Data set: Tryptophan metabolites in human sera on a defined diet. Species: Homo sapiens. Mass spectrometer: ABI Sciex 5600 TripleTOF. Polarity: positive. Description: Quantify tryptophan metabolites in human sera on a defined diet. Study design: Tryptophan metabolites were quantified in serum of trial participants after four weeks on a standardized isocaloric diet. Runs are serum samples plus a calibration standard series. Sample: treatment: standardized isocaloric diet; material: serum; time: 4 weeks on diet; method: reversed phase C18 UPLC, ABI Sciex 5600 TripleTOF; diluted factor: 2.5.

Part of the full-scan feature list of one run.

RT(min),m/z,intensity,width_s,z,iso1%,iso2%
17.56,188.072,8.2e1,57,-,-,-
17.56,383.369,7.5e1,23,-,-,-
17.56,327.237,6.7e1,23,-,-,-
17.56,167.159,5.4e1,14,-,-,-
17.56,401.813,4.2e1,16,-,-,-
17.56,280.294,3.7e1,18,-,-,-
17.60,336.364,5.2e2,25,1,23,-
17.60,353.342,1.5e2,21,-,-,-
17.60,297.276,1.0e2,71,-,-,-
17.60,311.218,1.0e2,23,-,-,-
17.60,367.395,9.7e1,16,-,-,-
17.60,445.373,9.5e1,11,-,-,-
17.60,435.397,9.4e1,11,-,-,-
17.60,381.358,9.3e1,23,-,-,-
17.60,358.350,6.9e1,21,-,-,-
17.60,437.412,6.7e1,16,-,-,-
17.60,465.498,6.7e1,18,-,-,-
17.63,239.114,9.7e1,64,-,-,-
17.63,383.342,9.6e1,18,-,-,-
17.63,367.341,8.4e1,30,-,-,-
17.63,393.877,7.4e1,28,-,-,-
17.63,352.333,7.2e1,16,-,-,-
17.67,473.398,1.3e2,21,-,-,-
17.67,300.177,1.3e2,21,-,-,-
17.67,273.198,1.1e2,11,-,-,-
17.67,301.175,9.8e1,18,-,-,-
17.67,389.384,7.8e1,57,-,-,-
17.67,487.355,7.5e1,37,-,-,-
17.67,367.383,6.9e1,23,-,-,-
17.67,194.136,6.9e1,7,-,-,-
17.67,213.167,6.8e1,18,-,-,-
17.67,234.116,6.6e1,41,-,-,-
17.67,293.211,6.5e1,9,-,-,-
17.67,388.298,5.8e1,18,-,-,-
17.67,327.114,5.4e1,55,-,-,-
17.67,253.245,4.9e1,18,-,-,-
17.67,97.961,4.3e1,37,-,-,-
17.71,331.319,3.0e2,9,-,-,-
17.71,391.381,1.4e2,14,-,-,-
17.71,406.298,8.0e1,16,-,-,-
